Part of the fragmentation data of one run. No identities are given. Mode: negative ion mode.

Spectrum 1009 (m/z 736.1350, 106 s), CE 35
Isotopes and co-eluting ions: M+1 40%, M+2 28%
- Vs (above 50% of base peak): 736.134
- S (15-50%): 706.088
- M (4-15%): 265.146 277.182
- W (below 4%): 279.162 311.166 430.432 266.148 227.847 280.165 120.903

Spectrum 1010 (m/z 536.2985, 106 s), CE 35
- Vs (above 50% of base peak): 265.147 279.162
- S (15-50%): 277.183 490.228
- M (4-15%): 96.959 460.218 240.134 278.185 266.150 358.095 267.142
- W (below 4%): 490.361 293.178 112.985

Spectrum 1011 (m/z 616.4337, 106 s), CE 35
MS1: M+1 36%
- Vs (above 50% of base peak): 277.183
- S (15-50%): 480.296 570.345
- M (4-15%): 265.146 279.161 375.238
- W (below 4%): 79.957 100.933 570.301 297.150 440.908 158.975 462.284 260.020

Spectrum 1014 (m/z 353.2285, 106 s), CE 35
- Vs (above 50% of base peak): 96.959 353.231
- S (15-50%): 79.957
- M (4-15%): 153.066 247.298 120.125 91.980

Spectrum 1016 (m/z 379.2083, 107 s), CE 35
- Vs (above 50% of base peak): 311.167
- M (4-15%): 183.011 174.955 311.221
- W (below 4%): 146.960 333.204

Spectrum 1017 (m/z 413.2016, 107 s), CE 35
- Vs (above 50% of base peak): 277.183
- M (4-15%): 345.170 367.233 168.988 368.975 79.957
- W (below 4%): 112.985 218.986 367.197 335.172

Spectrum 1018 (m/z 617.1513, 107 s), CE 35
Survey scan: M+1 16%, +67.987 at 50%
- Vs (above 50% of base peak): 277.183
- S (15-50%): 345.170 451.105 112.985
- M (4-15%): 383.118 278.186 481.297 265.146 279.162 229.032 571.347 289.051
- W (below 4%): 413.157 79.957

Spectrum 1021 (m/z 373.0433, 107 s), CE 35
- Vs (above 50% of base peak): 327.202
- S (15-50%): 297.155 327.166 327.239 277.182 357.013 127.051
- M (4-15%): 300.705 297.192 273.162 309.192 180.980 295.140 121.092

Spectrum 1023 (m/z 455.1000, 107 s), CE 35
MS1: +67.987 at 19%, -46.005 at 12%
- Vs (above 50% of base peak): 112.985
- S (15-50%): 391.233
- M (4-15%): 289.053 311.167 279.162 221.065 409.244 297.152 349.807 150.053 99.115 186.228 254.996 124.983

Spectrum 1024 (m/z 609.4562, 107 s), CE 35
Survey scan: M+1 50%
- Vs (above 50% of base peak): 277.183
- M (4-15%): 279.162 265.146 297.152 311.167 79.957
- W (below 4%): 291.198 266.150 158.975 277.208 278.187

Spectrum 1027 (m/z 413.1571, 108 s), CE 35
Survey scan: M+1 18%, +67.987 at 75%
- Vs (above 50% of base peak): 277.183
- S (15-50%): 345.170
- M (4-15%): 367.234 79.957
- W (below 4%): 168.988 367.197 112.985

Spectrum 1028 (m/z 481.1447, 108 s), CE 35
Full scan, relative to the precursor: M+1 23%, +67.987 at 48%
- Vs (above 50% of base peak): 277.183
- S (15-50%): 345.170
- M (4-15%): 265.146
- W (below 4%): 435.205 79.957 279.163 277.208 112.985 435.236

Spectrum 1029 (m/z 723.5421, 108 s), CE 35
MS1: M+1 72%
- Vs (above 50% of base peak): 277.185
- M (4-15%): 265.148 279.164 297.152
- W (below 4%): 311.169 291.201 325.184 258.217 542.934 290.315 141.965

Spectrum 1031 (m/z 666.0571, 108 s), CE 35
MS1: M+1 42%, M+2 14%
- Vs (above 50% of base peak): 666.057
- M (4-15%): 620.064
- W (below 4%): 277.183 184.039 636.059 358.998 291.198 652.053 515.044 265.146 311.167 279.161 543.040 249.055

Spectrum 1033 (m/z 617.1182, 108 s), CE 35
- Vs (above 50% of base peak): 277.183
- S (15-50%): 345.170
- M (4-15%): 112.985 451.105 383.118 291.198 278.186 571.346 481.298 279.162 289.052
- W (below 4%): 265.146 480.295 221.065

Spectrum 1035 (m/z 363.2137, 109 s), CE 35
- Vs (above 50% of base peak): 295.226
- S (15-50%): 279.162 299.025 225.006 317.208 363.214 277.216
- M (4-15%): 96.959 282.993 195.138 277.183 301.216 295.136 172.056

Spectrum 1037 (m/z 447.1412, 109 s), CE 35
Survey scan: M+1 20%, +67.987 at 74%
- Vs (above 50% of base peak): 311.167
- M (4-15%): 379.154 174.955 242.942
- W (below 4%): 112.985 277.183 183.011 379.209

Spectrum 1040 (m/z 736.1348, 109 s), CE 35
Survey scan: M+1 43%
- Vs (above 50% of base peak): 736.134
- S (15-50%): 706.088 277.183
- M (4-15%): 311.167 265.146 279.162 291.199 312.170
- W (below 4%): 518.114 342.305 177.172 133.912 122.162 118.118

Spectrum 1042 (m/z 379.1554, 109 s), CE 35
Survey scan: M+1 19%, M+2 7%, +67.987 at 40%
- Vs (above 50% of base peak): 311.167
- M (4-15%): 183.011 174.955
- W (below 4%): 311.221

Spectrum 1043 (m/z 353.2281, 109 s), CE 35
- Vs (above 50% of base peak): 96.959
- S (15-50%): 79.957
- M (4-15%): 122.975 212.987 139.131 97.045

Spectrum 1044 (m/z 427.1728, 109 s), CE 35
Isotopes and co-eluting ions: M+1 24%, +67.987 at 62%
- Vs (above 50% of base peak): 291.198
- S (15-50%): 359.185
- M (4-15%): 79.957
- W (below 4%): 381.249 349.186 112.985

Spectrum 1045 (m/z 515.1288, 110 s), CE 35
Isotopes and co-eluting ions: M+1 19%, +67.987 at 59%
- Vs (above 50% of base peak): 311.167
- S (15-50%): 379.154
- M (4-15%): 174.955 277.183 112.985 158.974 242.942
- W (below 4%): 100.933 279.163 363.214 291.199 310.929

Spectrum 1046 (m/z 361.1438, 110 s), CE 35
- Vs (above 50% of base peak): 277.183
- S (15-50%): 293.177 223.027
- M (4-15%): 79.957 297.046 293.195 96.959 293.208 315.253
- W (below 4%): 271.176 225.006 61.988 315.192 304.717

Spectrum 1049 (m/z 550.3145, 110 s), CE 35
- Vs (above 50% of base peak): 277.183 279.162 278.186 265.147
- S (15-50%): 291.199 346.173 161.045 279.178
- M (4-15%): 96.959 101.024 380.289 179.055 312.169 384.121

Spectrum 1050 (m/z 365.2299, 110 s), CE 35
- Vs (above 50% of base peak): 297.151
- M (4-15%): 183.011 319.226
- W (below 4%): 297.241 184.019

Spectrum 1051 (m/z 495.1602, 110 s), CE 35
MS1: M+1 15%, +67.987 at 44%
- Vs (above 50% of base peak): 291.198
- S (15-50%): 359.186
- M (4-15%): 277.182 279.162
- W (below 4%): 265.146 311.168 280.165 79.957 112.985 279.178 278.187 105.066

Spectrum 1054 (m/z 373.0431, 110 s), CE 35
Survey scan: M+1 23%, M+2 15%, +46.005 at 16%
- Vs (above 50% of base peak): 357.013 327.202 277.183 327.239 225.007
- S (15-50%): 373.043 208.976 297.155 327.166 358.992 297.192 233.133 143.118

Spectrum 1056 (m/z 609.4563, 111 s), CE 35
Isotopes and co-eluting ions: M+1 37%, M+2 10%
- Vs (above 50% of base peak): 277.183
- S (15-50%): 291.198
- M (4-15%): 79.957 311.167 297.152
- W (below 4%): 279.163 265.147 325.183 278.187

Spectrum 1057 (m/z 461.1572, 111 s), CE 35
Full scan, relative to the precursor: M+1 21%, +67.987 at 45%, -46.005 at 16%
- Vs (above 50% of base peak): 325.183
- M (4-15%): 393.170 277.183
- W (below 4%): 183.011 309.174 100.933 279.162 336.277 355.196 106.046 276.131

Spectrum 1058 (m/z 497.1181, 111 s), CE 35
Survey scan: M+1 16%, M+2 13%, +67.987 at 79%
- Vs (above 50% of base peak): 277.183
- S (15-50%): 345.170
- M (4-15%): 293.177 311.167 112.985 451.266 433.009 291.199 293.194 158.975
- W (below 4%): 100.933 409.163 451.019 325.183

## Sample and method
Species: Homo sapiens
MS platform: Obitrap ID-X Tribrid
Decomposition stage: Fresh
Clinical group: deceased body donor
Method: HILIC, negative ESI, metabolomics
Time: 2-10 days (fresh, pre-placement)
Material: tibial bone
Data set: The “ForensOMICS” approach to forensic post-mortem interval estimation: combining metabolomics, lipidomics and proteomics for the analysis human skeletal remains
